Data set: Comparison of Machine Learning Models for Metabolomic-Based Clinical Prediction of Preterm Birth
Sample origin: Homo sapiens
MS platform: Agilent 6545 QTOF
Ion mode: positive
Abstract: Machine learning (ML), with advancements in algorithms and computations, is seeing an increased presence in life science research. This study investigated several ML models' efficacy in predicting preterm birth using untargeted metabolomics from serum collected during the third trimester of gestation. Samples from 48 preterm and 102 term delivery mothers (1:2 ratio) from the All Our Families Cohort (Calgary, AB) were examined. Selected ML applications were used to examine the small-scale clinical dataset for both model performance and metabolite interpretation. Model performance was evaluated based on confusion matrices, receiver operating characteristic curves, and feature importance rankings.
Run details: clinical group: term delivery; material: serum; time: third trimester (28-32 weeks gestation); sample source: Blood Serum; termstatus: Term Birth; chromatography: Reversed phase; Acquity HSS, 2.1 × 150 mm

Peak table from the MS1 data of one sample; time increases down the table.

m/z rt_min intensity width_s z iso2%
594.932 11.10 8.0e2 13 2 -
547.359 11.10 7.8e2 12 3 -
599.386 11.12 5.3e3 13 - -
327.249 11.13 5.8e3 4 1 -
283.223 11.13 4.8e3 5 1 -
415.301 11.13 3.0e3 5 1 -
594.430 11.13 1.2e3 15 - -
547.024 11.13 9.8e2 13 - -
371.275 11.14 3.9e3 4 1 -
599.887 11.14 3.3e3 14 - -
694.446 11.14 1.5e3 15 2 -
691.968 11.15 1.7e3 13 1 -
600.389 11.15 1.3e3 15 - -
373.233 11.16 3.6e3 4 1 -
470.627 11.17 9.4e2 13 3 -
692.469 11.18 1.3e3 13 - -
480.336 11.19 2.7e3 12 2 -
471.321 11.19 7.9e2 9 2 -
532.349 11.20 9.2e2 14 - -
751.516 11.21 3.2e3 9 1 -
746.560 11.21 1.2e3 11 1 -
479.835 11.21 5.5e3 12 - -
577.373 11.21 5.0e3 14 - -
575.396 11.21 3.0e3 13 1 -
297.239 11.21 1.0e3 12 - -
477.858 11.21 8.0e2 10 - -
361.176 11.22 1.6e3 6 1 -
572.918 11.22 8.6e2 11 - -
581.364 11.23 1.5e3 7 - -
575.898 11.23 1.0e3 15 2 -
477.357 11.24 1.3e3 14 - -
578.375 11.24 1.2e3 12 - -
483.316 11.24 1.2e3 11 - -
670.457 11.25 1.4e3 14 2 -
532.683 11.25 7.6e2 14 - -
577.874 11.26 3.1e3 13 - -
572.417 11.26 1.2e3 15 1 -
574.895 11.26 4.9e3 14 - -
299.197 11.26 1.0e3 4 - -
391.186 11.28 1.0e3 11 1 -
349.176 11.28 1.0e3 4 - -
672.433 11.29 1.9e3 15 2 -
517.673 11.30 8.2e2 12 - -
669.955 11.31 2.1e3 15 - -
439.188 11.31 1.0e3 4 - -
479.259 11.32 1.1e3 7 1 -
460.801 11.33 2.1e3 11 - -
897.610 11.33 9.1e2 11 - -
507.328 11.33 8.6e2 5 - -
509.307 11.34 1.4e3 4 - -
375.249 11.34 1.3e3 5 1 -
519.325 11.34 7.7e2 16 3 -
331.223 11.35 1.1e3 5 1 -
550.905 11.35 7.9e2 14 - -
555.360 11.35 4.5e3 13 - -
182.961 11.35 1.0e3 105 - -
550.404 11.36 1.4e3 13 - -
321.239 11.36 8.6e2 5 - -
552.882 11.37 5.1e3 12 2 -
457.822 11.37 3.7e3 12 1 -
650.420 11.37 2.4e3 13 2 -
647.942 11.37 2.3e3 14 2 -
524.369 11.37 9.2e2 6 - -
460.299 11.37 4.0e3 12 1 -
555.861 11.37 2.7e3 13 2 -
707.489 11.38 1.7e3 9 - -
458.323 11.39 1.6e3 13 2 -
502.998 11.39 8.1e2 13 - -
648.945 11.40 7.8e2 11 - -
702.534 11.42 8.0e2 10 - -
361.176 11.42 1.5e3 8 - -
649.446 11.42 8.2e2 6 - -
645.464 11.44 7.6e2 14 2 -
479.260 11.45 3.4e3 4 1 -
313.212 11.45 2.7e3 4 1 -
327.228 11.46 3.1e3 4 1 -
533.346 11.47 3.9e3 13 - -
531.370 11.47 2.2e3 14 - -
723.426 11.47 8.8e2 3 1 -
556.440 11.48 8.4e2 6 - -
625.929 11.50 2.5e3 13 - -
533.848 11.50 2.3e3 12 - -
528.391 11.50 1.3e3 11 - -
561.395 11.50 9.4e2 7 1 -
531.871 11.50 8.4e2 13 - -
512.414 11.51 8.2e2 6 - -
530.869 11.52 4.0e3 13 - -
438.286 11.52 2.1e3 12 2 -
626.430 11.52 1.8e3 13 - -
628.407 11.52 2.3e3 13 2 -
325.212 11.52 1.8e3 5 - -
435.808 11.53 1.7e3 13 2 -
853.583 11.53 9.7e2 11 - -
623.451 11.53 8.3e2 14 - -
534.348 11.53 7.8e2 13 - -
303.230 11.53 7.6e2 4 - -
473.343 11.53 8.4e2 6 - -
517.369 11.54 8.7e2 6 - -
233.189 11.55 1.3e3 4 - -
512.502 11.57 3.7e3 6 1 -
223.988 11.58 1.1e3 104 - -
663.462 11.58 7.4e2 7 1 -
429.317 11.60 8.5e2 7 - -
701.453 11.60 8.0e2 14 - -
606.393 11.62 2.4e3 14 - -
601.438 11.62 8.3e2 13 - -
511.333 11.62 3.3e3 13 2 -
509.357 11.63 1.9e3 12 - -
103.955 11.65 4.6e3 149 - -
508.856 11.65 3.1e3 13 1 -
606.895 11.65 1.5e3 13 2 -
698.975 11.65 9.4e2 14 2 -
506.378 11.66 9.4e2 11 - -
603.916 11.66 2.4e3 14 2 -
331.223 11.67 8.2e2 5 - -
416.273 11.70 1.0e3 10 - -
809.557 11.70 9.8e2 10 - -
311.218 11.70 8.4e2 4 - -
493.275 11.73 3.7e3 3 1 -
677.464 11.73 1.0e3 15 - -
679.440 11.74 9.9e2 15 - -
676.962 11.75 1.1e3 14 - -
579.425 11.76 8.3e2 13 - -
429.316 11.76 8.2e2 4 - -
315.228 11.77 2.5e3 4 1 -
297.239 11.77 2.4e3 4 - -
581.902 11.77 2.4e3 13 1 -
489.821 11.77 1.1e3 12 - -
679.942 11.77 8.0e2 13 - -
584.380 11.77 2.4e3 12 2 -
341.265 11.77 2.2e3 4 - -
487.344 11.77 1.2e3 14 2 -
385.290 11.77 1.0e3 5 - -
582.404 11.79 1.5e3 13 - -
111.116 11.79 1.0e3 3 - -
332.277 11.79 8.5e2 5 - -
489.320 11.79 1.9e3 14 1 -
199.169 11.79 1.7e3 4 - -
486.842 11.81 2.2e3 13 - -
313.233 11.83 1.2e3 4 - -
654.949 11.87 1.1e3 15 2 -
657.427 11.87 1.0e3 15 1 -
657.928 11.89 8.2e2 12 2 -
466.533 11.90 3.1e3 7 - -
559.889 11.90 2.2e3 13 2 -
562.367 11.92 1.7e3 12 2 -
467.536 11.92 8.4e2 7 - -
335.150 11.93 9.4e2 4 - -
473.285 11.94 1.6e3 4 1 -
464.829 11.96 1.4e3 9 - -
540.533 11.98 3.8e3 7 - -
467.307 11.99 1.1e3 10 - -
355.280 12.00 2.0e3 8 1 -
311.254 12.00 3.1e3 17 1 -
632.936 12.01 1.1e3 14 2 -
421.254 12.01 7.7e2 5 - -
541.536 12.02 1.3e3 9 - -
635.414 12.02 1.1e3 15 - -
397.293 12.04 8.2e2 3 - -
614.482 12.04 7.9e2 8 - -
460.362 12.04 4.3e3 3 1 -
415.304 12.04 1.9e3 3 1 -
509.379 12.04 1.7e3 2 1 -
140.067 12.04 1.3e3 7 - -
527.254 12.04 1.2e3 2 - -
90.976 12.04 1.1e3 3 - -
326.161 12.04 8.4e2 5 - -
327.228 12.04 8.4e2 6 - -
432.330 12.05 3.2e3 3 1 -
226.950 12.05 1.8e3 5 - -
489.353 12.05 1.0e3 3 1 -
257.174 12.05 9.3e2 3 - -
795.484 12.06 1.1e3 4 1 -
570.455 12.06 1.0e3 7 1 -
537.338 12.07 1.1e3 3 1 -
575.410 12.07 8.9e2 6 - -
485.111 12.07 3.2e3 3 1 26
463.129 12.07 9.6e2 3 1 32
540.354 12.08 1.1e3 14 2 -
502.336 12.09 1.3e3 4 1 -
526.429 12.09 1.1e3 7 1 -
531.380 12.09 1.2e3 4 - -
530.367 12.10 2.2e3 3 - -
537.876 12.10 1.5e3 12 2 -
487.358 12.11 9.4e2 7 1 -
105.953 12.11 1.8e3 148 - -
482.403 12.11 7.7e2 7 - -
118.122 12.13 1.7e3 147 - -
443.331 12.14 1.1e3 8 1 -
399.306 12.15 7.7e2 8 - -
610.923 12.16 1.1e3 13 2 -
495.567 12.18 3.2e3 7 1 -
122.096 12.18 1.7e3 151 - -
518.341 12.19 8.9e2 14 2 -
515.863 12.20 1.1e3 12 - -
613.401 12.20 8.5e2 12 - -
124.087 12.21 2.4e3 102 - -
329.246 12.21 2.1e3 3 1 -
373.210 12.21 1.8e3 4 1 -
100.075 12.21 7.9e2 98 - -
